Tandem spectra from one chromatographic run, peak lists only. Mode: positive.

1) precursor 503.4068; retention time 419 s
dominant, >25%: [257.1877	258.1913	269.1887]
intermediate, 5-25%: [135.0013	254.9454	262.8177	267.1715	268.1867	271.0848	275.1968	276.2031	287.2029	288.2032	289.2032	382.2690	393.2791	418.1246	501.2684]

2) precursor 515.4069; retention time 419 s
dominant, >25%: [269.1875	270.1915]
intermediate, 5-25%: [135.0036	157.0966	233.1421	243.1643	257.1859	267.1769	269.0705	269.2254	271.1945	285.1837	287.1946	288.2003	303.1497	381.2387	391.7141	429.1534]

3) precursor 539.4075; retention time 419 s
dominant, >25%: [257.2029	269.1841	291.1657	293.1868	294.1852	303.2315	307.1643	309.1938	311.1959	336.9187	370.8901	377.8855	400.9300	439.2534	442.9937	469.1026	498.4949	507.9999]

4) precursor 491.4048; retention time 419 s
dominant, >25%: [247.2035	257.1877	258.1914]
intermediate, 5-25%: [119.0831	121.1023	137.0985	163.1036	189.1606	207.1237	243.1726	248.2011	288.9224	299.2165	374.8784	392.9082	436.8879	486.1659	489.3431]

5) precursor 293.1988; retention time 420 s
dominant, >25%: [158.9581	159.1187	160.1319	161.1405	179.1176	188.1117	217.1922	235.2059	251.1478	251.9399	254.1746	255.1812	262.1704	263.1818	271.1839	273.2237	274.6980	281.6906]

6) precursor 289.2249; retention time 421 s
dominant, >25%: [98.1008	119.0964	132.9541	157.1045	159.1212	177.1630	193.1252	202.1007	213.1671	247.2035	248.2081	254.2064	265.1008	269.1882	270.1959	271.2036	273.2177	287.1931]

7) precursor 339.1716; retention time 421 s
dominant, >25%: [131.0510	203.0332	204.0363]
intermediate, 5-25%: [109.0258	112.0529	119.0487	145.0997	147.0436	202.9871	205.0305	217.0455	225.1640	240.9669	282.0113	292.0126	297.1215	315.1960	323.2195]

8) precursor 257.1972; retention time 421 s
dominant, >25%: [100.9554	142.9983	145.9208	157.1920	169.9728	193.0010	201.1600	213.1237	215.0978	216.7849	223.0968	231.0876	241.1401	255.1751]

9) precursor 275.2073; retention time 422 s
dominant, >25%: [257.1858	258.1919]
intermediate, 5-25%: [135.1174	149.1278	157.0488	236.9685	237.2258	259.2022	261.0121	263.1812	272.1904	273.0912	273.1373	273.1702	273.2139]
minor, <5%: [258.7539]

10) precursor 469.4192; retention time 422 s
dominant, >25%: [217.1901	235.2038]
intermediate, 5-25%: [107.0852	121.0985	146.8717	147.1227	161.1296	175.1481	188.0300	198.9563	219.2028	223.0909	226.9502	234.9115	236.2057	237.2227	328.2871	331.9530]

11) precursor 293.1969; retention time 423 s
dominant, >25%: [158.9644	160.1320	161.1337	177.1710	190.1724	217.1395	217.1944	236.2186	237.2383	243.1279	263.1865	269.8292	270.1921	272.1890	273.2252	274.2202	281.2001	291.2245]

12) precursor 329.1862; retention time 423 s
dominant, >25%: [139.8934	150.0355	193.0507	194.0473	212.0097	266.1772	269.1847	270.1889	271.2070	275.1799	284.1880	284.6843	287.1943	293.1913	327.2258]
intermediate, 5-25%: [137.0579	156.0912	327.1718]

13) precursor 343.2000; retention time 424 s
dominant, >25%: [93.0685	95.0815	125.0208	143.0863	154.0840	193.1917	241.1567	242.1546	242.8828	260.8964	283.1624	285.1819	303.1854	303.2334	304.2326	341.1625	341.2140	341.2688]

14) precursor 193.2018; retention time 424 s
dominant, >25%: [95.0819	97.0994	109.1005	123.1146	124.1191	133.9704	137.1287	138.1341	152.0802	157.9739	165.1718	170.0975	170.2091	172.0781	173.9967	175.1526	177.1236	184.1082]

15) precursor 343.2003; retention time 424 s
dominant, >25%: [125.0210	158.1065	217.8470	229.0265	241.1527	283.1611	303.2330	341.2705]
intermediate, 5-25%: [169.0792	201.1602	219.1735	241.1929	275.2330	285.9046	300.1721	307.2460	332.1273	341.1887]

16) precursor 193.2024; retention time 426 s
dominant, >25%: [109.1015	111.1137	119.0816	123.1192	137.1258	147.1181	148.1311	149.1377	152.9700	155.0368	161.0905	170.0977	175.1446	185.0031	191.1410	191.1793]
intermediate, 5-25%: [119.1533	181.8314]

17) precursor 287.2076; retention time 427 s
dominant, >25%: [247.2052	269.1869]
intermediate, 5-25%: [121.0964	144.0953	145.0954	151.0736	186.1389	201.1661	215.0516	247.2380	248.2092	253.2009	257.2619	261.1671	270.1863	271.1903	275.1872	278.1958]

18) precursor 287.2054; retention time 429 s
dominant, >25%: [189.1614	247.2023	248.2156	269.1861	270.1920]
intermediate, 5-25%: [118.9447	135.0062	175.1087	205.1534	216.0562	229.1981	231.1392	231.2057	256.1871	271.2076	276.1812	285.0992	285.1826]

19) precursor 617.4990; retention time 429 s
dominant, >25%: [254.1747	260.1777	269.1844	377.7772	383.2808	500.3750	500.8756	501.3752	501.3916]
intermediate, 5-25%: [191.1810	258.1719	263.1899	370.4358	381.2661	383.7766	384.7782	494.3901	520.8914]

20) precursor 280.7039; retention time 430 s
dominant, >25%: [161.0902	237.2254	260.1754	269.1807	278.1870]
intermediate, 5-25%: [118.0500	123.1146	170.0960	176.9725	183.0969	201.0472	205.0963	210.1279	217.0311	222.0282	237.2657	238.1216	279.1319]

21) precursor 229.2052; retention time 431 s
dominant, >25%: [107.0878	119.0843	121.1028	135.1151	147.1142	155.0886	159.1154	161.1281	167.0953	177.1247	185.1317	186.1033	187.1445	187.1810	209.1554	210.1798	215.1125	227.1576]

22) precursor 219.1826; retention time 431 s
dominant, >25%: [111.0782	161.1281	217.1031]
intermediate, 5-25%: [119.0873	133.1012	135.9352	145.0975	147.1131	150.0966	163.1123	163.1446	164.1122	203.1734	217.1920]

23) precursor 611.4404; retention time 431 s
dominant, >25%: [180.9975	188.1092	245.1302	247.2000	260.1771	270.9754	299.1868	314.2786	323.2522	339.1810	346.1387	370.2213	370.2787	381.0888	474.9232	509.2720	547.1633	553.4320]

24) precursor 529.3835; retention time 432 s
dominant, >25%: [152.0875	179.1019	203.1064	257.1883	260.1899	266.8795	269.1865	270.1844	283.1677	285.1781	287.1979	293.1937	303.1683	343.1134	384.2611	389.2827	389.7884	401.1764]

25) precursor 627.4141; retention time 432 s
dominant, >25%: [143.0816	181.1046	226.9503	260.1771	266.1767	269.1924	273.1341	275.1801	290.9293	292.1252	334.1319	377.7841	383.2729	383.7737	384.2690	390.7750	433.2747	561.3900]

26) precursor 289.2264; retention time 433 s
dominant, >25%: [231.1734	232.1776]
intermediate, 5-25%: [105.0691	133.0622	144.1069	161.0902	247.2104	269.1901	270.1931	271.1991	277.1441]
minor, <5%: [116.1058	168.0869	189.1640	229.1985	241.0691	245.1893	266.1810]

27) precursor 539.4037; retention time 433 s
dominant, >25%: [269.1892	293.1872	294.1915]
intermediate, 5-25%: [161.0877	270.1888	271.2071	279.9137	311.1874	330.1609	362.9144	383.7892	385.2719	404.8472	419.8042	432.0826	444.8736	453.1925	489.4858]

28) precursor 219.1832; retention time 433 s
dominant, >25%: [217.1043]
intermediate, 5-25%: [105.0691	111.0802	123.0771	133.0965	135.1154	137.0929	162.1324	182.0886	189.1668	217.0428	217.1542	217.1937]

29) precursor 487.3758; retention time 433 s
dominant, >25%: [257.1895]
intermediate, 5-25%: [151.1099	241.1525	242.1547	245.0616	262.9219	269.1793	275.1965	302.9118	312.9923	365.1505	387.2467	406.1654	485.1022	485.7949]

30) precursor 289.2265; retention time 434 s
dominant, >25%: [231.1740]
intermediate, 5-25%: [232.1759	247.2025	269.1860]
minor, <5%: [173.1322]

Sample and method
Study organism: Homo sapiens
Mass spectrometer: maXis
Project: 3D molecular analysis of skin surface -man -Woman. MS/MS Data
